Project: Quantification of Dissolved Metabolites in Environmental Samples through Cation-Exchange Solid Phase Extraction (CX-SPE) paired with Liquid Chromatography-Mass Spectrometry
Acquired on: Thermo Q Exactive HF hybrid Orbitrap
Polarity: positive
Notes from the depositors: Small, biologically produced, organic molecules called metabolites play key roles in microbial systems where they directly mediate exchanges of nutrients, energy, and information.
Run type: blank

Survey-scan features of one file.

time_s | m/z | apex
563 | 74.061 | 1.8e5
563 | 239.150 | 1.8e5
563 | 257.150 | 1.7e5
566 | 194.118 | 6.3e5
573 | 86.061 | 1.6e5
574 | 87.092 | 3.8e6
574 | 73.077 | 2.8e6
574 | 101.071 | 1.8e6
574 | 111.092 | 1.8e6
574 | 97.077 | 1.5e6
574 | 98.072 | 1.2e6
574 | 85.077 | 7.7e5
574 | 113.108 | 5.0e5
574 | 126.103 | 4.7e5
574 | 114.103 | 4.5e5
574 | 102.067 | 4.3e5
574 | 129.102 | 3.3e5
574 | 99.092 | 3.1e5
574 | 115.087 | 3.1e5
574 | 103.087 | 3.0e5
574 | 140.082 | 2.9e5
574 | 125.082 | 2.8e5
574 | 154.098 | 2.6e5
574 | 127.087 | 2.4e5
574 | 136.087 | 2.3e5
574 | 122.072 | 2.2e5
574 | 137.082 | 2.2e5
574 | 151.098 | 2.1e5
574 | 89.072 | 2.1e5
574 | 150.103 | 2.0e5
574 | 138.103 | 1.8e5
574 | 117.066 | 1.8e5
574 | 100.087 | 1.7e5
574 | 142.098 | 1.6e5
574 | 99.067 | 1.6e5
574 | 168.113 | 1.5e5
574 | 139.098 | 1.5e5
578 | 60.058 | 4.6e5
581 | 111.092 | 1.6e6
581 | 97.077 | 1.4e6
581 | 98.072 | 1.0e6
581 | 113.108 | 5.4e5
581 | 126.103 | 4.4e5
581 | 114.103 | 4.4e5
581 | 125.082 | 3.0e5
581 | 140.082 | 3.0e5
581 | 154.098 | 2.6e5
581 | 115.087 | 2.6e5
581 | 129.102 | 2.5e5
581 | 103.087 | 2.4e5
581 | 137.082 | 2.0e5
581 | 122.072 | 2.0e5
581 | 127.087 | 1.9e5
581 | 151.098 | 1.9e5
581 | 138.103 | 1.8e5
581 | 136.087 | 1.6e5
581 | 126.066 | 1.6e5
581 | 150.103 | 1.5e5
581 | 100.087 | 1.5e5
581 | 168.113 | 1.5e5
581 | 131.082 | 1.5e5
581 | 142.098 | 1.5e5
582 | 87.092 | 3.0e6
582 | 73.077 | 1.9e6
582 | 101.071 | 1.3e6
582 | 85.077 | 5.4e5
582 | 102.067 | 3.1e5
582 | 99.092 | 2.7e5
588 | 87.092 | 2.7e6
588 | 73.077 | 2.2e6
588 | 101.071 | 1.2e6
588 | 97.077 | 8.8e5
588 | 111.092 | 8.6e5
588 | 98.072 | 7.0e5
588 | 85.077 | 4.9e5
588 | 113.108 | 2.9e5
588 | 102.067 | 2.9e5
588 | 126.103 | 2.7e5
588 | 103.087 | 2.0e5
588 | 115.087 | 2.0e5
588 | 99.092 | 1.9e5
588 | 129.102 | 1.8e5
588 | 140.082 | 1.7e5
595 | 60.058 | 4.6e5
598 | 111.092 | 5.3e5
605 | 130.047 | 9.6e5
605 | 72.081 | 2.4e5
618 | 60.058 | 4.6e5
620 | 117.114 | 1.9e5
624 | 60.058 | 4.5e5
631 | 87.092 | 1.3e6
631 | 111.092 | 4.2e5
631 | 85.077 | 2.4e5
631 | 102.067 | 1.7e5
632 | 73.077 | 1.1e6
654 | 87.092 | 2.4e6
654 | 73.077 | 2.2e6
654 | 101.071 | 1.1e6
654 | 97.077 | 7.0e5
654 | 111.092 | 6.4e5
654 | 98.072 | 5.9e5
654 | 85.077 | 4.6e5
654 | 102.067 | 3.7e5
654 | 113.108 | 2.2e5
654 | 126.103 | 2.2e5
654 | 115.087 | 2.0e5
654 | 103.087 | 2.0e5
654 | 130.098 | 1.9e5
654 | 117.066 | 1.8e5
654 | 140.082 | 1.8e5
654 | 116.082 | 1.7e5
654 | 114.103 | 1.6e5
654 | 89.072 | 1.6e5
654 | 99.092 | 1.6e5
664 | 60.058 | 4.2e5
668 | 87.092 | 1.3e6
668 | 73.077 | 1.1e6
668 | 111.092 | 4.5e5
668 | 85.077 | 2.6e5
668 | 102.067 | 2.4e5
674 | 100.076 | 2.0e5
675 | 353.056 | 1.6e6
676 | 62.061 | 3.5e5
677 | 60.045 | 9.8e5
677 | 60.058 | 4.7e5
678 | 375.038 | 2.8e5
684 | 87.092 | 2.5e5
687 | 88.076 | 1.6e5
695 | 87.092 | 3.2e5
701 | 60.058 | 4.6e5
708 | 87.092 | 3.6e5
715 | 60.058 | 4.9e5
716 | 87.056 | 2.3e5
717 | 130.159 | 1.9e5
735 | 87.092 | 2.4e5
751 | 87.092 | 3.5e5
757 | 60.058 | 4.8e5
760 | 377.146 | 1.5e6
760 | 372.190 | 1.1e6
760 | 376.142 | 2.1e5
760 | 399.128 | 1.8e5
760 | 371.187 | 1.6e5
761 | 189.005 | 2.9e5
761 | 173.031 | 2.4e5
762 | 167.023 | 1.8e5
763 | 60.058 | 5.1e5
776 | 87.092 | 4.5e5
777 | 72.081 | 2.2e5
778 | 100.076 | 2.2e5
778 | 102.092 | 1.8e5
786 | 179.035 | 1.6e5
799 | 60.058 | 4.9e5
809 | 128.954 | 2.3e6
821 | 87.092 | 3.8e5
821 | 111.092 | 1.5e5
830 | 100.076 | 1.8e5
834 | 60.058 | 4.8e5
836 | 168.946 | 1.8e5
837 | 274.910 | 1.5e5
841 | 60.058 | 4.9e5
843 | 234.918 | 2.5e5
844 | 144.928 | 2.3e5
850 | 60.058 | 4.9e5
856 | 246.965 | 4.7e5
856 | 319.107 | 4.3e5
856 | 268.947 | 2.0e5
856 | 287.991 | 1.8e5
861 | 60.058 | 5.2e5
868 | 60.058 | 4.4e5
880 | 60.058 | 5.0e5
885 | 284.870 | 2.7e5
885 | 117.114 | 2.2e5
888 | 100.076 | 1.7e5
890 | 215.081 | 9.1e5
890 | 137.983 | 1.7e5
891 | 60.058 | 5.9e5
894 | 270.148 | 1.8e6
894 | 382.837 | 3.3e5
895 | 142.939 | 8.2e5
895 | 262.888 | 7.6e5
897 | 271.152 | 1.7e5
901 | 164.921 | 9.3e5
905 | 87.092 | 2.0e5
906 | 204.913 | 2.5e5
909 | 100.076 | 1.9e5
916 | 114.092 | 1.6e5
924 | 60.058 | 4.9e5
934 | 60.058 | 4.4e5
941 | 60.058 | 4.4e5
945 | 117.114 | 1.5e5
963 | 60.058 | 4.9e5
977 | 60.058 | 5.2e5
991 | 87.092 | 1.7e5
994 | 60.058 | 5.3e5
1001 | 72.081 | 2.0e5
1026 | 117.114 | 2.0e5
1049 | 60.064 | 1.9e6
1049 | 60.058 | 6.0e5
1082 | 87.092 | 1.8e5
1093 | 60.058 | 6.0e5
1099 | 60.058 | 5.6e5
1125 | 114.092 | 1.5e5
1127 | 60.058 | 5.9e5
1137 | 114.092 | 1.4e5
1163 | 87.092 | 2.1e5
1174 | 60.058 | 5.6e5
1178 | 102.092 | 1.8e5
1182 | 100.076 | 1.8e5
1238 | 114.092 | 1.6e5
1250 | 62.061 | 1.4e5
1257 | 139.018 | 2.8e5
1257 | 274.910 | 1.9e5
1259 | 100.076 | 1.9e5
1266 | 179.035 | 2.1e5
1274 | 95.050 | 1.4e5
1281 | 168.946 | 2.5e5
1281 | 144.927 | 2.2e5
1285 | 128.954 | 2.7e6
1285 | 234.918 | 3.5e5
1285 | 143.040 | 1.4e5
1289 | 62.982 | 3.5e5
1290 | 97.992 | 2.7e5
1291 | 87.092 | 1.1e7
1291 | 85.077 | 7.8e6
1291 | 101.071 | 5.4e6
1291 | 111.092 | 5.4e6
1291 | 103.087 | 4.0e6
1291 | 126.103 | 3.4e6
1291 | 74.061 | 3.1e6
1291 | 75.056 | 2.1e6
1291 | 97.077 | 2.1e6
1291 | 100.087 | 1.4e6
1291 | 109.076 | 1.3e6
1291 | 119.082 | 1.2e6
1291 | 142.098 | 1.1e6
1291 | 117.103 | 1.0e6
1291 | 113.108 | 8.9e5
1291 | 110.072 | 8.8e5
1291 | 127.087 | 8.3e5
1291 | 70.066 | 8.1e5
1291 | 115.087 | 7.5e5
1291 | 139.098 | 7.5e5
1291 | 99.092 | 7.3e5
1291 | 117.066 | 7.1e5
1291 | 114.066 | 6.8e5
1291 | 116.082 | 6.8e5
1291 | 89.071 | 6.6e5
1291 | 114.103 | 6.2e5
1291 | 128.082 | 5.8e5
1291 | 150.103 | 5.5e5
1291 | 154.098 | 5.3e5
1291 | 165.114 | 5.2e5
1291 | 138.103 | 4.9e5
1291 | 151.098 | 4.4e5
1291 | 129.102 | 4.4e5
1291 | 136.087 | 4.2e5
1291 | 125.071 | 4.1e5
1291 | 140.118 | 3.9e5
1291 | 131.082 | 3.5e5
1291 | 96.081 | 2.7e5
1291 | 144.077 | 2.7e5
1291 | 156.077 | 2.5e5
1291 | 152.082 | 2.4e5
1291 | 125.108 | 2.4e5
1291 | 102.067 | 2.3e5
1291 | 143.082 | 2.3e5
1291 | 141.102 | 2.1e5
1291 | 94.066 | 2.0e5
1291 | 129.066 | 1.9e5
1291 | 82.066 | 1.9e5
1291 | 123.092 | 1.8e5
1291 | 90.055 | 1.7e5
1291 | 145.097 | 1.7e5
